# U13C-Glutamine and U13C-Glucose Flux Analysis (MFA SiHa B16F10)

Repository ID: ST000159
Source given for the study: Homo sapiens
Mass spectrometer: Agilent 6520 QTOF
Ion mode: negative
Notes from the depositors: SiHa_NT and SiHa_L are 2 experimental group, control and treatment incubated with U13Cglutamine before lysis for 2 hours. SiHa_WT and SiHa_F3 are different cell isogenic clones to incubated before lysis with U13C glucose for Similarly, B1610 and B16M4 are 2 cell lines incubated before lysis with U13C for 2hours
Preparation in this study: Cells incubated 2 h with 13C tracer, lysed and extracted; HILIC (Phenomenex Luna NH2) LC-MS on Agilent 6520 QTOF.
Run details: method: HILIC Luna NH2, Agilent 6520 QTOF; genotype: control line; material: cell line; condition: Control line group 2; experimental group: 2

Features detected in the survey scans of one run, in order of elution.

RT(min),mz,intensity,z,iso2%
16.22,305.046,1.7e3,-,-
16.22,784.148,1.3e3,-,-
16.22,642.091,1.3e3,-,-
16.23,616.108,2.4e3,-,-
16.23,637.071,1.3e3,-,-
16.23,275.105,1.3e3,-,-
16.23,568.074,1.2e3,-,-
16.25,615.079,2.0e3,-,-
16.25,601.074,1.7e3,-,-
16.25,405.162,1.2e3,-,-
16.27,174.955,3.1e3,-,-
16.27,471.049,1.7e3,-,-
16.27,452.079,1.4e3,-,-
16.27,595.052,1.3e3,-,-
16.28,597.061,1.7e3,-,-
16.28,306.545,1.1e3,-,-
16.28,285.040,1.1e3,-,-
16.30,469.043,2.9e3,1,-
16.30,600.072,2.8e3,-,-
16.30,450.072,2.8e3,-,-
16.30,234.924,1.1e3,-,-
16.32,574.080,2.6e3,-,-
16.32,570.065,2.4e3,-,-
16.32,171.066,2.0e3,-,-
16.32,286.912,1.5e3,-,-
16.32,254.903,1.1e3,-,-
16.33,174.048,2.7e3,-,-
16.33,271.097,1.4e3,-,-
16.35,451.074,2.2e3,-,-
16.35,304.060,1.6e3,-,-
16.35,208.936,1.3e3,-,-
16.37,307.092,2.3e3,-,-
16.37,310.089,1.8e3,-,-
16.37,237.995,1.2e3,-,-
16.37,272.091,1.1e3,-,-
16.37,178.054,1.1e3,-,-
16.37,528.058,1.0e3,-,-
16.38,309.084,2.3e3,-,-
16.38,238.995,1.7e3,-,-
16.38,285.100,1.4e3,-,-
16.38,567.018,1.3e3,-,-
16.40,236.987,3.3e3,-,-
16.40,224.906,2.1e3,-,-
16.40,545.032,2.1e3,1,83
16.40,314.964,2.0e3,-,-
16.40,171.007,1.5e3,-,-
16.40,239.998,1.5e3,-,-
16.40,396.857,1.5e3,-,-
16.40,237.992,1.4e3,-,-
16.40,316.971,1.4e3,-,-
16.40,196.917,1.2e3,-,-
16.40,382.100,1.1e3,-,-
16.40,528.062,1.1e3,-,-
16.40,317.976,1.1e3,-,-
16.42,525.052,2.3e3,-,-
16.42,254.970,2.3e3,-,-
16.42,272.883,2.0e3,-,-
16.42,527.057,1.5e3,-,-
16.43,234.918,1.1e3,-,-
16.43,569.030,1.0e3,-,-
16.45,150.937,1.9e3,-,-
16.45,240.882,1.7e3,-,-
16.45,547.032,1.6e3,-,-
16.45,526.056,1.5e3,-,-
16.45,452.073,1.0e3,-,-
16.47,523.047,2.9e3,1,-
16.48,238.894,3.5e3,-,-
16.48,214.928,2.1e3,-,-
16.48,408.869,1.4e3,-,-
16.48,456.821,1.2e3,-,-
16.48,120.940,1.2e3,-,-
16.50,158.934,2.4e3,-,-
16.50,374.855,2.0e3,-,-
16.50,358.846,1.2e3,-,-
16.52,276.848,2.6e3,-,-
16.52,291.019,1.6e3,-,-
16.52,426.877,1.6e3,-,-
16.52,404.046,1.2e3,-,-
16.52,332.874,1.1e3,-,-
16.53,348.904,3.1e3,-,-
16.53,218.905,1.9e3,-,-
16.53,276.888,1.6e3,-,-
16.53,363.010,1.4e3,-,-
16.53,337.897,1.1e3,-,-
16.53,404.042,1.1e3,-,-
16.57,176.926,2.1e3,-,-
16.57,270.936,1.8e3,-,-
16.57,290.868,1.6e3,-,-
16.58,314.889,3.4e3,-,-
16.58,366.926,3.0e3,1,22
16.60,198.956,2.2e3,-,-
16.60,296.057,2.0e3,-,-
16.60,328.050,1.9e3,-,-
16.60,254.961,1.7e3,-,-
16.62,122.026,2.0e3,-,-
16.62,287.953,1.8e3,-,-
16.62,338.065,1.6e3,-,-
16.62,88.989,1.4e3,-,-
16.62,310.087,1.1e3,-,-
16.63,272.883,2.8e3,-,-
16.63,390.825,1.4e3,-,-
16.63,166.015,1.2e3,-,-
16.65,330.866,1.8e3,-,-
16.65,145.015,1.2e3,-,-
16.67,208.934,2.7e3,-,-
16.68,233.923,2.6e3,-,-
16.68,370.867,1.3e3,-,-
16.68,293.892,1.1e3,-,-
16.70,325.025,1.4e3,-,-
16.72,247.045,2.2e3,-,-
16.73,351.075,1.2e3,-,-
16.73,195.912,1.1e3,-,-
16.73,405.154,1.0e3,-,-
16.75,121.029,3.4e3,-,-
16.75,346.056,1.4e3,-,-
16.77,255.233,1.7e3,-,-
16.77,432.263,1.1e3,-,-
16.78,198.961,1.3e3,-,-
16.78,186.973,1.3e3,-,-
16.78,134.919,1.0e3,-,-
16.78,289.065,1.0e3,-,-
16.80,234.921,2.2e3,-,-
16.80,254.960,1.7e3,-,-
16.80,174.057,1.5e3,-,-
16.80,235.182,1.2e3,-,-
16.85,176.928,2.2e3,-,-
16.87,258.920,2.2e3,-,-
16.87,254.904,1.8e3,-,-
16.87,270.881,1.7e3,-,-
16.87,294.896,1.6e3,-,-
16.87,405.161,1.5e3,-,-
16.87,240.874,1.3e3,-,-
16.87,193.054,1.3e3,-,-
16.87,261.124,1.2e3,-,-
16.87,236.869,1.1e3,-,-
16.88,601.323,1.1e3,-,-
16.90,899.376,1.7e3,-,-
16.90,196.904,1.6e3,-,-
16.90,253.019,1.5e3,-,-
16.92,174.059,1.8e3,-,-
16.92,475.301,1.1e3,-,-
16.93,238.892,1.2e3,-,-
16.93,473.288,1.1e3,-,-
16.93,441.136,1.1e3,-,-
16.93,137.936,1.0e3,-,-
16.95,233.046,2.2e3,-,-
16.95,244.906,1.3e3,-,-
16.95,152.931,1.1e3,-,-
16.95,475.295,1.0e3,-,-
16.97,234.917,2.4e3,-,-
16.97,449.183,1.5e3,-,-
16.97,619.170,1.3e3,-,-
16.97,212.914,1.0e3,-,-
16.98,633.126,2.2e3,1,-
16.98,636.135,2.1e3,-,-
16.98,405.157,1.4e3,-,-
16.98,385.157,1.3e3,-,-
17.00,247.049,1.9e3,-,-
17.00,655.109,1.2e3,1,93
17.00,651.106,1.0e3,-,-
17.02,635.133,2.4e3,-,-
17.02,275.107,1.2e3,-,-
17.02,461.289,1.1e3,-,-
17.02,146.030,1.0e3,-,-
17.03,637.139,2.3e3,-,-
17.03,307.078,2.2e3,-,-
17.03,638.142,1.8e3,1,40
17.03,120.038,1.6e3,-,-
17.03,691.975,1.1e3,-,-
17.03,304.062,1.0e3,-,-
17.03,235.179,1.0e3,-,-
17.05,612.147,2.8e3,-,-
17.05,285.094,1.2e3,-,-
17.05,306.571,1.1e3,-,-
17.07,617.163,2.9e3,-,-
17.07,247.044,1.9e3,-,-
17.08,193.052,1.2e3,-,-
17.08,345.090,1.0e3,-,-
17.08,316.874,1.0e3,-,-
17.10,618.165,2.5e3,-,-
17.10,254.958,1.8e3,-,-
17.10,294.890,1.8e3,-,-
17.10,275.105,1.1e3,-,-
17.10,221.053,1.0e3,-,-
17.12,150.935,1.3e3,-,-
17.12,285.098,1.3e3,-,-
17.12,211.077,1.1e3,-,-
17.12,276.886,1.0e3,-,-
17.13,305.067,1.5e3,-,-
17.13,196.993,1.3e3,-,-
17.13,178.975,1.2e3,-,-
17.13,307.577,1.0e3,-,-
17.15,311.090,1.0e3,-,-
17.17,310.898,2.6e3,-,-
17.17,210.917,2.5e3,-,-
17.17,771.317,1.9e3,-,-
17.18,78.960,3.4e3,-,-
17.18,158.943,1.6e3,-,-
17.18,334.870,1.5e3,-,-
17.18,310.087,1.3e3,-,-
17.18,173.078,1.1e3,-,-
17.20,220.894,1.7e3,-,-
17.20,291.033,1.5e3,-,-
17.20,240.889,1.2e3,-,-
17.20,200.901,1.0e3,-,-
17.22,263.007,2.9e3,-,-
17.22,288.908,1.8e3,-,-
17.22,396.853,1.5e3,-,-
17.23,96.970,1.6e3,-,-
17.23,276.888,1.4e3,-,-
17.23,305.058,1.2e3,-,-
17.25,218.911,1.6e3,-,-
17.25,354.853,1.3e3,-,-
17.25,332.858,1.1e3,-,-
17.25,392.826,1.1e3,-,-
17.27,274.888,3.4e3,-,-
17.27,252.922,2.3e3,-,-
17.27,212.909,1.3e3,-,-
17.28,198.917,2.5e3,-,-
17.28,220.898,1.6e3,-,-
17.30,175.949,1.3e3,-,-
17.30,376.847,1.1e3,-,-
17.32,118.951,2.7e3,-,-
17.32,312.887,1.9e3,-,-
17.32,330.887,1.2e3,-,-
17.33,338.882,1.1e3,-,-
17.35,316.874,1.3e3,-,-
17.38,178.974,1.1e3,-,-
17.40,220.895,1.6e3,-,-
17.40,479.139,1.4e3,1,-
17.42,212.909,1.7e3,-,-
17.42,325.010,1.1e3,-,-
17.45,197.906,1.7e3,-,-
17.48,138.910,3.0e3,-,-
17.48,178.896,2.7e3,-,-
17.48,275.882,1.2e3,-,-
17.48,211.077,1.0e3,-,-
17.50,271.097,1.3e3,-,-
17.52,154.884,1.5e3,-,-
17.52,160.893,1.1e3,-,-
17.55,311.990,1.4e3,-,-
17.57,118.929,1.9e3,-,-
17.58,236.950,2.0e3,-,-
17.58,136.892,1.8e3,-,-
17.58,176.043,1.8e3,-,-
17.58,325.007,1.5e3,-,-
17.58,198.909,1.5e3,-,-
17.58,244.905,1.0e3,-,-
17.60,117.026,1.4e3,-,-
17.60,263.011,1.2e3,-,-
17.63,303.083,2.9e3,-,-
17.63,428.835,1.2e3,-,-
17.63,177.046,1.2e3,-,-
17.63,236.869,1.1e3,-,-
17.65,304.083,1.1e3,-,-
17.66,461.290,1.0e3,-,-
17.68,198.957,1.1e3,-,-
17.70,158.948,1.0e3,-,-
17.71,459.306,1.0e3,-,-
17.76,152.933,1.1e3,-,-
17.80,294.887,1.4e3,-,-
17.81,1030.009,1.4e3,-,-
17.81,248.870,1.3e3,-,-
17.83,254.891,1.9e3,-,-
17.85,314.925,1.0e3,-,-
17.88,208.070,1.3e3,-,-
17.90,188.903,1.4e3,-,-
17.90,351.859,1.3e3,-,-
17.90,253.022,1.2e3,-,-
17.91,247.052,1.5e3,-,-
17.93,260.880,1.1e3,-,-
17.95,422.092,1.1e3,-,-
17.96,310.895,2.4e3,-,-
17.96,265.147,2.0e3,-,-
18.00,238.899,1.4e3,-,-
18.00,475.301,1.1e3,-,-
18.00,332.858,1.0e3,-,-
18.05,452.095,3.2e3,1,18
18.05,285.096,1.3e3,-,-
18.06,285.046,1.2e3,-,-
18.06,196.992,1.1e3,-,-
18.06,208.934,1.1e3,-,-
18.08,150.942,1.5e3,-,-
18.08,293.890,1.4e3,-,-
18.10,192.064,1.8e3,-,-
18.10,352.863,1.7e3,-,-
18.10,253.022,1.3e3,-,-
18.11,205.038,1.0e3,-,-
18.15,590.062,1.9e3,-,-
18.15,205.035,1.3e3,-,-
18.15,295.987,1.1e3,-,-
18.16,112.012,1.6e3,-,-
18.16,310.988,1.3e3,-,-
18.18,295.991,1.3e3,-,-
18.20,585.046,2.2e3,1,16
18.21,114.019,2.6e3,-,-
18.21,294.991,1.6e3,-,-
18.21,208.066,1.1e3,-,-
18.23,212.911,1.9e3,-,-
18.23,115.022,1.7e3,-,-
18.25,111.009,2.9e3,-,-
18.25,140.938,1.8e3,-,-
18.25,293.893,1.2e3,-,-
18.25,228.972,1.1e3,-,-
18.26,197.039,3.4e3,-,-
18.26,113.016,2.3e3,-,-
18.26,177.034,1.3e3,-,-
18.28,270.930,1.6e3,-,-
18.28,294.884,1.5e3,-,-
18.28,432.263,1.3e3,-,-
18.30,683.270,1.3e3,-,-
18.30,297.000,1.0e3,-,-
18.31,271.098,1.4e3,-,-
18.31,208.934,1.1e3,-,-
18.35,150.941,1.8e3,-,-
18.36,249.021,1.5e3,-,-
18.36,233.047,1.5e3,-,-
18.36,257.924,1.0e3,-,-
18.38,214.917,1.9e3,-,-
18.38,177.037,1.2e3,-,-
18.43,999.921,3.2e3,1,105
18.43,1030.015,2.0e3,-,-
18.43,691.974,2.0e3,-,-
18.43,216.918,1.2e3,-,-
18.43,146.029,1.1e3,-,-
18.43,475.301,1.1e3,-,-
18.46,235.181,1.1e3,-,-
18.48,396.861,1.2e3,-,-
18.50,275.107,1.2e3,-,-
18.51,461.284,1.1e3,-,-
18.53,129.020,1.4e3,-,-
18.53,308.841,1.1e3,-,-
18.55,150.938,1.8e3,-,-
18.55,459.308,1.2e3,-,-
18.56,254.958,2.0e3,-,-
18.56,263.007,1.8e3,-,-
18.56,155.059,1.0e3,-,-
18.58,285.042,1.2e3,-,-
18.63,186.977,1.6e3,-,-
18.63,192.949,1.5e3,-,-
18.66,254.956,1.9e3,-,-
18.66,294.888,1.7e3,-,-
18.66,247.049,1.3e3,-,-
18.66,326.849,1.0e3,-,-
18.68,150.941,1.9e3,-,-
18.68,265.147,1.5e3,-,-
18.70,193.040,1.4e3,-,-
18.71,271.097,1.4e3,-,-
18.73,177.035,1.4e3,-,-
18.73,238.896,1.1e3,-,-
18.75,216.921,1.1e3,-,-
18.76,94.981,2.2e3,-,-
18.78,247.052,1.1e3,-,-
18.78,190.899,1.0e3,-,-
18.80,219.563,2.7e3,2,-
18.80,461.289,1.4e3,-,-
18.80,177.039,1.3e3,-,-
18.80,478.088,1.0e3,-,-
18.81,254.959,1.7e3,-,-
18.81,325.018,1.0e3,-,-
18.83,220.888,3.5e3,-,-
18.83,192.069,1.3e3,-,-
18.83,332.856,1.2e3,-,-
18.83,235.180,1.1e3,-,-
18.83,193.047,1.0e3,-,-
18.85,140.940,1.4e3,-,-
18.86,196.992,1.8e3,-,-
18.90,212.911,2.5e3,-,-
18.90,233.045,2.0e3,-,-
18.90,263.011,2.0e3,-,-
18.90,447.274,1.7e3,-,-
18.90,116.072,1.1e3,-,-
18.91,270.931,1.9e3,-,-
18.91,285.098,1.5e3,-,-
18.91,247.050,1.3e3,-,-
18.93,188.902,2.4e3,-,-
18.93,285.094,1.3e3,-,-
18.95,155.060,1.3e3,-,-
18.96,230.862,1.3e3,-,-
18.96,211.075,1.0e3,-,-
18.96,260.880,1.0e3,-,-
18.98,249.018,1.7e3,-,-
18.98,285.046,1.2e3,-,-
19.00,408.011,1.5e3,-,-
19.00,177.039,1.2e3,-,-
19.00,402.994,1.1e3,-,-
19.01,236.865,1.7e3,-,-
19.01,358.876,1.0e3,-,-
19.03,294.891,1.7e3,-,-
19.03,318.150,1.2e3,-,-
19.05,198.908,1.1e3,-,-
19.06,254.957,2.1e3,-,-
19.06,337.899,1.3e3,-,-
19.06,208.070,1.3e3,-,-
19.08,253.020,1.9e3,-,-
19.08,335.899,1.4e3,-,-
19.08,448.000,1.2e3,-,-
19.08,330.899,1.1e3,-,-
19.08,216.917,1.0e3,-,-
19.11,468.994,1.0e3,-,-
